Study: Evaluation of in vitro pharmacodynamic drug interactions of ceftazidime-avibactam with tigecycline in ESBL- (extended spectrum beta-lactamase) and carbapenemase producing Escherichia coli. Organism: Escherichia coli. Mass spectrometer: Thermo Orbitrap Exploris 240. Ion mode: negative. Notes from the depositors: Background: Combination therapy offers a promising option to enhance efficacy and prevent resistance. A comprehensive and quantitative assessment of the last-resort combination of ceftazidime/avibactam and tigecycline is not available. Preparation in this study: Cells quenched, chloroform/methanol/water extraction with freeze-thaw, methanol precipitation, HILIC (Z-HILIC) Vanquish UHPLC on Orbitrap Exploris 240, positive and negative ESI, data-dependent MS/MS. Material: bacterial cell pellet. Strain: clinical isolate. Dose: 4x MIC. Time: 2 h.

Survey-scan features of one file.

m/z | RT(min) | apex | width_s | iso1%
179.0383 | 15.20 | 1.7e5 | 17 | -
247.9901 | 15.20 | 9.8e4 | 90 | -
844.7228 | 15.22 | 5.0e5 | 8 | 76
116.9287 | 15.22 | 4.3e5 | 39 | -
855.7139 | 15.22 | 7.7e4 | 5 | 78
61.0182 | 15.23 | 2.2e6 | 7 | -
155.0019 | 15.24 | 7.5e5 | 12 | -
146.9661 | 15.25 | 3.0e5 | 3 | -
763.6964 | 15.25 | 1.2e5 | 6 | 55
156.9911 | 15.27 | 3.9e5 | 25 | -
141.0171 | 15.29 | 1.8e6 | 2 | -
146.9661 | 15.31 | 4.7e5 | 12 | -
61.0182 | 15.34 | 1.9e6 | 4 | -
61.0182 | 15.40 | 1.9e6 | 3 | -
116.9287 | 15.40 | 3.7e5 | 6 | -
73.0296 | 15.41 | 4.8e5 | 44 | -
65.0146 | 15.41 | 1.6e5 | 7 | -
314.9307 | 15.41 | 8.9e4 | 34 | -
61.0182 | 15.42 | 1.9e6 | 8 | -
860.2202 | 15.43 | 1.3e5 | 6 | 57
438.5846 | 15.44 | 4.5e5 | 9 | 33
156.9911 | 15.44 | 3.5e5 | 6 | -
355.9785 | 15.45 | 9.0e4 | 34 | -
83.0252 | 15.46 | 4.6e5 | 6 | -
106.0412 | 15.46 | 1.7e5 | 3 | -
238.8703 | 15.46 | 1.4e5 | 12 | -
160.8929 | 15.47 | 1.1e5 | 14 | -
156.8951 | 15.47 | 8.6e4 | 12 | -
236.8707 | 15.47 | 8.1e4 | 13 | -
155.0019 | 15.48 | 7.4e5 | 6 | -
237.8714 | 15.48 | 1.4e5 | 15 | -
159.8941 | 15.48 | 9.7e4 | 11 | -
242.8729 | 15.48 | 7.9e4 | 14 | -
235.9538 | 15.49 | 2.2e5 | 37 | -
278.0007 | 15.49 | 2.1e5 | 36 | -
240.8710 | 15.49 | 2.1e5 | 12 | -
162.8937 | 15.49 | 1.7e5 | 13 | -
234.8724 | 15.49 | 1.2e5 | 15 | -
239.8717 | 15.49 | 8.1e4 | 13 | -
155.0019 | 15.52 | 7.6e5 | 4 | -
61.0182 | 15.55 | 1.9e6 | 2 | -
272.8834 | 15.55 | 2.9e5 | 38 | -
61.0181 | 15.57 | 1.9e6 | 4 | -
156.9911 | 15.57 | 3.4e5 | 9 | -
402.0116 | 15.57 | 8.2e4 | 16 | -
83.0252 | 15.59 | 4.8e5 | 7 | -
481.9777 | 15.60 | 2.8e5 | 12 | -
313.9312 | 15.60 | 2.7e5 | 34 | -
83.0252 | 15.63 | 4.6e5 | 7 | -
65.0146 | 15.63 | 2.0e5 | 24 | -
288.9091 | 15.63 | 1.2e5 | 35 | -
829.2259 | 15.63 | 9.4e4 | 6 | 64
141.0171 | 15.64 | 1.8e6 | 12 | -
156.9911 | 15.64 | 3.6e5 | 4 | 6
61.0182 | 15.65 | 1.9e6 | 2 | -
155.0019 | 15.66 | 7.7e5 | 7 | -
432.5591 | 15.66 | 3.8e5 | 21 | 32
106.0412 | 15.66 | 1.4e5 | 8 | -
61.0182 | 15.67 | 1.9e6 | 6 | -
382.5511 | 15.67 | 2.8e5 | 32 | -
286.9122 | 15.68 | 2.9e5 | 35 | -
61.0182 | 15.69 | 1.9e6 | 2 | -
232.9249 | 15.69 | 2.0e5 | 36 | -
328.9593 | 15.72 | 8.0e4 | 34 | -
155.0019 | 15.73 | 8.0e5 | 7 | -
116.9287 | 15.73 | 4.2e5 | 24 | -
119.0171 | 15.74 | 2.2e5 | 34 | -
61.0182 | 15.76 | 1.9e6 | 6 | -
133.0144 | 15.76 | 1.3e6 | 20 | -
524.6266 | 15.77 | 3.1e5 | 6 | 46
840.6978 | 15.77 | 8.9e4 | 6 | 71
222.9682 | 15.77 | 7.5e4 | 37 | -
220.9712 | 15.78 | 1.8e5 | 48 | -
614.1474 | 15.79 | 1.3e5 | 6 | 66
133.0144 | 15.80 | 1.6e6 | 2 | -
89.0245 | 15.81 | 4.0e5 | 27 | -
61.0181 | 15.82 | 1.9e6 | 5 | -
668.1650 | 15.83 | 8.1e5 | 5 | 80
191.0199 | 15.83 | 5.6e5 | 5 | 7
205.0355 | 15.83 | 3.6e5 | 5 | 7
306.0767 | 15.83 | 2.4e5 | 8 | 10
236.9881 | 15.83 | 1.4e5 | 4 | -
722.1824 | 15.84 | 9.6e4 | 4 | 99
179.0383 | 15.86 | 1.7e5 | 32 | -
61.0181 | 15.89 | 1.9e6 | 2 | -
83.0251 | 15.89 | 4.5e5 | 11 | -
141.0171 | 15.91 | 1.8e6 | 8 | -
657.8335 | 15.91 | 1.4e5 | 6 | 83
83.0251 | 15.93 | 4.6e5 | 8 | -
61.0181 | 15.94 | 1.9e6 | 4 | -
141.0171 | 15.95 | 1.8e6 | 6 | -
521.9836 | 15.95 | 1.9e5 | 14 | -
61.0183 | 15.96 | 1.8e6 | 3 | -
442.0176 | 15.96 | 7.8e4 | 16 | -
61.0182 | 15.97 | 1.9e6 | 4 | -
121.0297 | 15.97 | 1.3e5 | 330 | -
156.9910 | 16.00 | 3.6e5 | 15 | -
155.0019 | 16.01 | 8.3e5 | 11 | -
133.0144 | 16.02 | 1.3e6 | 5 | -
61.0182 | 16.05 | 1.9e6 | 6 | -
89.0245 | 16.05 | 4.5e5 | 44 | -
146.9661 | 16.08 | 1.9e5 | 24 | -
83.0251 | 16.10 | 4.8e5 | 6 | -
179.0383 | 16.10 | 1.6e5 | 14 | -
355.9785 | 16.10 | 1.0e5 | 132 | -
252.9788 | 16.11 | 1.9e5 | 113 | -
61.0181 | 16.13 | 1.9e6 | 3 | -
133.0144 | 16.13 | 1.4e6 | 6 | -
156.9910 | 16.13 | 3.4e5 | 9 | -
165.0195 | 16.14 | 4.1e5 | 118 | -
278.0007 | 16.14 | 2.6e5 | 124 | -
719.4994 | 16.14 | 1.4e5 | 7 | 74
61.0181 | 16.16 | 1.9e6 | 8 | -
250.9817 | 16.17 | 5.0e5 | 117 | 3
141.0171 | 16.18 | 1.7e6 | 47 | -
133.0144 | 16.18 | 1.4e6 | 7 | -
208.9348 | 16.21 | 8.9e5 | 160 | -
210.9318 | 16.21 | 3.6e5 | 132 | -
338.9892 | 16.22 | 1.7e5 | 12 | -
155.0019 | 16.25 | 8.4e5 | 11 | -
83.0251 | 16.26 | 4.6e5 | 8 | -
61.0182 | 16.28 | 1.8e6 | 4 | -
156.9910 | 16.29 | 3.0e5 | 4 | -
328.9592 | 16.29 | 9.8e4 | 121 | -
83.0251 | 16.32 | 4.9e5 | 11 | -
106.0412 | 16.32 | 1.6e5 | 7 | -
535.5862 | 16.33 | 1.0e5 | 19 | 45
156.9911 | 16.35 | 3.0e5 | 11 | -
179.0383 | 16.39 | 1.5e5 | 14 | -
535.0847 | 16.41 | 2.7e5 | 21 | -
237.9532 | 16.41 | 7.6e4 | 75 | 16
116.9287 | 16.42 | 6.0e5 | 33 | -
286.9121 | 16.42 | 4.3e5 | 131 | -
273.8833 | 16.43 | 1.2e5 | 102 | -
209.9344 | 16.43 | 9.6e4 | 128 | -
61.0182 | 16.44 | 1.8e6 | 3 | -
235.9538 | 16.45 | 2.3e5 | 159 | -
61.0182 | 16.46 | 1.9e6 | 3 | -
232.9249 | 16.47 | 3.0e5 | 135 | -
73.0296 | 16.48 | 4.3e5 | 6 | -
61.0182 | 16.49 | 1.7e6 | 3 | -
313.9312 | 16.49 | 3.7e5 | 144 | -
83.0252 | 16.51 | 4.5e5 | 4 | -
61.0182 | 16.52 | 1.9e6 | 4 | -
155.0019 | 16.52 | 8.9e5 | 16 | -
272.8834 | 16.55 | 6.0e5 | 104 | -
288.9091 | 16.56 | 1.8e5 | 132 | -
106.0412 | 16.57 | 1.7e5 | 2 | -
179.0384 | 16.58 | 1.5e5 | 3 | -
61.0182 | 16.59 | 1.9e6 | 3 | -
156.9911 | 16.60 | 2.8e5 | 15 | -
89.0245 | 16.61 | 4.1e5 | 5 | -
83.0252 | 16.68 | 5.3e5 | 10 | -
65.0146 | 16.68 | 2.6e5 | 52 | -
106.0412 | 16.68 | 2.4e5 | 2 | -
91.0303 | 16.68 | 1.0e5 | 60 | -
133.0144 | 16.70 | 9.3e5 | 9 | -
61.0181 | 16.73 | 1.9e6 | 6 | -
155.0020 | 16.73 | 9.2e5 | 13 | -
179.0383 | 16.73 | 1.7e5 | 21 | -
60.0174 | 16.74 | 2.2e6 | 3 | 2
83.0251 | 16.74 | 4.7e5 | 5 | -
65.0146 | 16.74 | 2.2e5 | 8 | -
116.9287 | 16.75 | 6.3e5 | 33 | -
119.0171 | 16.75 | 2.2e5 | 55 | -
173.9577 | 16.76 | 8.0e4 | 53 | -
391.9090 | 16.79 | 8.6e4 | 133 | -
350.8611 | 16.81 | 9.8e4 | 73 | -
61.0182 | 16.84 | 1.9e6 | 2 | -
60.0173 | 16.86 | 7.6e4 | 2 | -
61.0181 | 16.87 | 1.9e6 | 4 | -
133.0144 | 16.87 | 8.6e5 | 3 | -
83.0251 | 16.87 | 5.3e5 | 10 | -
65.0146 | 16.88 | 2.5e5 | 9 | -
61.0182 | 16.91 | 1.9e6 | 6 | -
156.9911 | 16.92 | 2.9e5 | 8 | -
173.9577 | 16.94 | 8.9e4 | 11 | -
133.0144 | 16.97 | 8.3e5 | 6 | -
73.0296 | 16.97 | 4.6e5 | 36 | -
179.0383 | 16.97 | 1.6e5 | 11 | -
61.0182 | 16.98 | 1.9e6 | 8 | -
141.0171 | 16.98 | 1.4e6 | 3 | -
106.0412 | 16.98 | 2.4e5 | 5 | -
83.0252 | 16.99 | 5.2e5 | 9 | -
65.0146 | 17.00 | 2.7e5 | 4 | -
166.9839 | 17.00 | 2.4e5 | 173 | -
173.9577 | 17.00 | 9.0e4 | 5 | -
116.9287 | 17.03 | 6.1e5 | 7 | -
156.9911 | 17.05 | 2.9e5 | 14 | -
65.0146 | 17.05 | 2.2e5 | 4 | -
60.0197 | 17.06 | 8.3e4 | 7 | -
314.9306 | 17.07 | 1.3e5 | 130 | 10
61.0183 | 17.08 | 1.8e6 | 2 | -
133.0144 | 17.10 | 7.0e5 | 2 | -
61.0182 | 17.12 | 1.7e6 | 4 | -
133.0144 | 17.14 | 7.1e5 | 3 | -
155.0019 | 17.17 | 9.2e5 | 25 | -
65.0146 | 17.17 | 2.5e5 | 7 | -
61.0182 | 17.21 | 1.8e6 | 3 | -
173.9577 | 17.24 | 1.0e5 | 49 | -
61.0182 | 17.26 | 1.9e6 | 3 | -
83.0252 | 17.26 | 4.5e5 | 4 | -
155.0019 | 17.30 | 9.4e5 | 7 | -
179.0384 | 17.30 | 1.6e5 | 16 | -
61.0182 | 17.33 | 2.0e6 | 11 | -
141.0171 | 17.34 | 1.4e6 | 6 | -
83.0252 | 17.35 | 4.5e5 | 6 | -
61.0182 | 17.37 | 1.9e6 | 3 | -
65.0146 | 17.41 | 2.4e5 | 11 | 4
156.9911 | 17.42 | 2.8e5 | 5 | -
172.9581 | 17.44 | 9.7e5 | 135 | -
155.0019 | 17.44 | 9.4e5 | 11 | -
133.0144 | 17.45 | 6.5e5 | 6 | -
61.0182 | 17.46 | 1.9e6 | 4 | -
119.0171 | 17.47 | 2.2e5 | 29 | -
201.0257 | 17.48 | 9.6e5 | 52 | -
61.0181 | 17.51 | 1.9e6 | 7 | -
201.0257 | 17.51 | 1.0e6 | 8 | -
141.0171 | 17.52 | 1.5e6 | 12 | -
203.0233 | 17.52 | 1.4e5 | 66 | -
179.0383 | 17.53 | 1.6e5 | 11 | -
83.0252 | 17.55 | 4.9e5 | 5 | -
65.0146 | 17.55 | 2.3e5 | 5 | -
202.0292 | 17.56 | 7.3e4 | 71 | -
202.0265 | 17.58 | 1.2e5 | 68 | -
61.0182 | 17.59 | 1.9e6 | 3 | -
61.0181 | 17.61 | 1.9e6 | 4 | -
83.0251 | 17.61 | 4.3e5 | 2 | -
61.0182 | 17.63 | 1.8e6 | 4 | -
133.0144 | 17.64 | 5.7e5 | 4 | -
141.0171 | 17.66 | 1.4e6 | 6 | -
156.9910 | 17.68 | 3.0e5 | 7 | -
201.0257 | 17.69 | 1.0e6 | 19 | -
83.0251 | 17.69 | 4.6e5 | 6 | -
89.0245 | 17.69 | 4.3e5 | 41 | -
65.0146 | 17.69 | 1.9e5 | 4 | -
179.0383 | 17.69 | 1.6e5 | 4 | -
133.0144 | 17.70 | 5.7e5 | 11 | -
141.0171 | 17.71 | 1.4e6 | 19 | -
83.0251 | 17.72 | 4.3e5 | 3 | -
156.9910 | 17.72 | 2.9e5 | 10 | -
65.0146 | 17.74 | 1.9e5 | 4 | -
61.0182 | 17.75 | 1.8e6 | 3 | -
83.0251 | 17.77 | 4.7e5 | 2 | -
61.0181 | 17.81 | 1.9e6 | 6 | -
83.0251 | 17.81 | 5.2e5 | 4 | -
65.0146 | 17.83 | 2.4e5 | 5 | -
91.0302 | 17.83 | 1.1e5 | 13 | 7
61.0182 | 17.85 | 1.8e6 | 4 | -
116.9726 | 17.85 | 7.8e4 | 154 | -
61.0181 | 17.90 | 1.9e6 | 7 | -
155.0019 | 17.91 | 9.5e5 | 25 | -
83.0251 | 17.92 | 5.9e5 | 6 | -
106.0412 | 17.92 | 3.6e5 | 3 | -
146.9661 | 17.94 | 4.4e5 | 5 | -
116.9287 | 17.94 | 4.1e5 | 4 | -
156.9910 | 17.94 | 2.5e5 | 4 | -
119.0171 | 17.94 | 2.1e5 | 13 | -
61.0182 | 17.99 | 1.8e6 | 4 | -
141.0171 | 18.04 | 1.2e6 | 25 | -
146.9661 | 18.04 | 5.0e5 | 7 | -
156.9911 | 18.04 | 2.4e5 | 16 | -
61.0182 | 18.05 | 2.0e6 | 7 | -
83.0252 | 18.06 | 6.3e5 | 10 | -
65.0146 | 18.06 | 3.8e5 | 16 | -
83.0252 | 18.17 | 6.3e5 | 4 | -
65.0146 | 18.17 | 5.9e5 | 13 | -
106.0412 | 18.17 | 4.9e5 | 4 | -
89.0245 | 18.17 | 2.9e5 | 7 | -
106.0412 | 18.24 | 1.0e6 | 3 | 4
155.0019 | 18.24 | 9.8e5 | 17 | -
179.0383 | 18.24 | 1.8e5 | 35 | -
107.0365 | 18.24 | 8.7e4 | 3 | -
132.0569 | 18.24 | 8.2e4 | 3 | -
155.0019 | 18.27 | 9.4e5 | 4 | -
89.0245 | 18.27 | 2.4e5 | 36 | -
156.9911 | 18.27 | 2.0e5 | 26 | -
171.8319 | 18.30 | 8.1e4 | 9 | -
106.0412 | 18.31 | 8.7e5 | 3 | -
116.9287 | 18.31 | 5.7e5 | 17 | -
107.0364 | 18.31 | 8.2e4 | 3 | -
83.0251 | 18.32 | 5.6e5 | 7 | -
167.8369 | 18.32 | 2.5e5 | 11 | -
171.0679 | 18.32 | 8.3e4 | 3 | -
61.0181 | 18.33 | 2.0e6 | 5 | -
61.0182 | 18.37 | 1.9e6 | 3 | -
116.9287 | 18.39 | 5.9e5 | 4 | -
73.0296 | 18.39 | 5.6e5 | 75 | -
65.0146 | 18.40 | 3.7e5 | 8 | -
61.0182 | 18.44 | 2.0e6 | 2 | -
141.0171 | 18.45 | 7.9e5 | 4 | -
116.9287 | 18.45 | 6.2e5 | 3 | -
119.0171 | 18.45 | 2.8e5 | 16 | -
171.8320 | 18.45 | 1.1e5 | 14 | -
155.0019 | 18.46 | 8.9e5 | 5 | -
65.0146 | 18.48 | 7.0e5 | 13 | -
83.0252 | 18.48 | 7.0e5 | 7 | -
179.0383 | 18.51 | 1.9e5 | 6 | -
106.0412 | 18.52 | 1.1e6 | 4 | -
107.0365 | 18.52 | 1.1e5 | 4 | -
145.0522 | 18.52 | 8.3e4 | 4 | -
155.0019 | 18.54 | 9.6e5 | 3 | -
83.0252 | 18.55 | 5.1e5 | 6 | -
61.0182 | 18.57 | 2.0e6 | 3 | -
94.9807 | 18.58 | 2.3e5 | 66 | -
61.0181 | 18.60 | 2.0e6 | 3 | -
141.0171 | 18.60 | 7.4e5 | 16 | -
169.8338 | 18.60 | 3.2e5 | 25 | -
61.0181 | 18.62 | 2.1e6 | 12 | -
155.0019 | 18.62 | 9.7e5 | 6 | -
171.8320 | 18.63 | 1.3e5 | 9 | -
61.0182 | 18.64 | 2.0e6 | 4 | -
179.0383 | 18.64 | 2.1e5 | 22 | -
83.0251 | 18.65 | 4.5e5 | 3 | -
146.9661 | 18.66 | 3.3e5 | 23 | -
116.9287 | 18.70 | 7.0e5 | 6 | -
61.0181 | 18.72 | 2.1e6 | 4 | -
171.8320 | 18.72 | 1.4e5 | 8 | -
106.0412 | 18.73 | 1.5e6 | 5 | -
65.0146 | 18.73 | 6.6e5 | 13 | -
83.0251 | 18.73 | 5.9e5 | 5 | -
73.0296 | 18.74 | 6.3e5 | 5 | -
61.0182 | 18.77 | 2.1e6 | 2 | -
116.9287 | 18.79 | 7.2e5 | 23 | -
119.0171 | 18.79 | 2.9e5 | 6 | -
156.9911 | 18.79 | 1.5e5 | 18 | -
169.8338 | 18.80 | 3.4e5 | 16 | -
106.0412 | 18.84 | 1.9e6 | 2 | -
94.9807 | 18.84 | 3.1e5 | 12 | -
145.0522 | 18.84 | 1.4e5 | 3 | -
131.0365 | 18.84 | 8.0e4 | 3 | -
61.0181 | 18.85 | 2.1e6 | 3 | -
155.0020 | 18.85 | 9.2e5 | 5 | -
85.9997 | 18.85 | 1.4e5 | 70 | -
61.0182 | 18.87 | 2.0e6 | 9 | -
141.0171 | 18.88 | 6.9e5 | 4 | -
85.0296 | 18.90 | 1.5e5 | 36 | -
141.0171 | 18.92 | 7.0e5 | 4 | -
157.1236 | 18.93 | 1.6e5 | 40 | -
155.0019 | 18.94 | 9.2e5 | 11 | -
109.0409 | 18.94 | 4.7e5 | 2 | -
107.0365 | 18.94 | 2.7e5 | 2 | -
145.0522 | 18.94 | 1.9e5 | 2 | -
132.0569 | 18.94 | 1.9e5 | 3 | -
130.0413 | 18.94 | 1.4e5 | 3 | -
163.0628 | 18.94 | 1.3e5 | 4 | -
133.0522 | 18.94 | 1.2e5 | 2 | -
120.0569 | 18.94 | 1.1e5 | 7 | -
198.0788 | 18.94 | 9.3e4 | 4 | -
148.0519 | 18.94 | 9.2e4 | 2 | -
134.0362 | 18.94 | 8.9e4 | 4 | -
136.0518 | 18.94 | 8.7e4 | 3 | -
105.0460 | 18.94 | 8.4e4 | 3 | -
147.0679 | 18.94 | 7.7e4 | 2 | -
83.0252 | 18.95 | 1.0e6 | 6 | -
167.8370 | 18.95 | 3.3e5 | 3 | -
118.0412 | 18.95 | 1.1e5 | 3 | -
131.0365 | 18.95 | 1.1e5 | 3 | -
66.0099 | 18.95 | 8.9e4 | 3 | -
65.0146 | 18.96 | 1.4e6 | 8 | 4
67.0303 | 18.96 | 1.2e5 | 3 | -
73.0296 | 18.98 | 7.0e5 | 9 | -
167.8369 | 18.99 | 3.7e5 | 4 | -
61.0182 | 19.01 | 2.1e6 | 11 | -
194.9084 | 19.01 | 8.1e4 | 8 | -
85.0296 | 19.02 | 1.6e5 | 7 | -
141.0171 | 19.06 | 6.8e5 | 7 | -
169.8338 | 19.06 | 3.6e5 | 16 | -
83.0251 | 19.09 | 9.2e5 | 7 | -
145.0521 | 19.09 | 1.7e5 | 4 | -
61.0182 | 19.10 | 2.1e6 | 3 | -
156.9910 | 19.13 | 1.4e5 | 9 | -
225.0896 | 19.16 | 8.0e4 | 6 | -
83.0251 | 19.17 | 1.4e6 | 4 | -
92.0255 | 19.17 | 2.8e5 | 4 | -
171.0678 | 19.17 | 2.3e5 | 8 | 9
67.0302 | 19.17 | 2.1e5 | 4 | -
157.0522 | 19.17 | 1.7e5 | 7 | -
66.0098 | 19.17 | 1.7e5 | 2 | -
90.0098 | 19.17 | 1.7e5 | 2 | -
131.0365 | 19.17 | 1.6e5 | 4 | -
186.0787 | 19.17 | 1.5e5 | 8 | -
130.0412 | 19.17 | 1.5e5 | 4 | -
159.0679 | 19.17 | 1.4e5 | 6 | -
65.9986 | 19.17 | 1.3e5 | 4 | -
148.0518 | 19.17 | 1.0e5 | 6 | -
122.0361 | 19.17 | 9.5e4 | 4 | -
105.0459 | 19.17 | 9.5e4 | 4 | -
121.0521 | 19.17 | 9.1e4 | 4 | -
172.0631 | 19.17 | 9.0e4 | 5 | -
134.0361 | 19.17 | 8.8e4 | 7 | -
175.0627 | 19.17 | 8.6e4 | 7 | -
189.0784 | 19.17 | 7.9e4 | 7 | -
116.0255 | 19.17 | 7.3e4 | 4 | -
141.0171 | 19.19 | 6.9e5 | 8 | -
167.8369 | 19.19 | 4.5e5 | 7 | -
119.0171 | 19.19 | 3.4e5 | 27 | 12
91.0302 | 19.21 | 3.9e5 | 9 | -
107.0364 | 19.21 | 3.5e5 | 2 | -
145.0521 | 19.21 | 2.4e5 | 2 | -
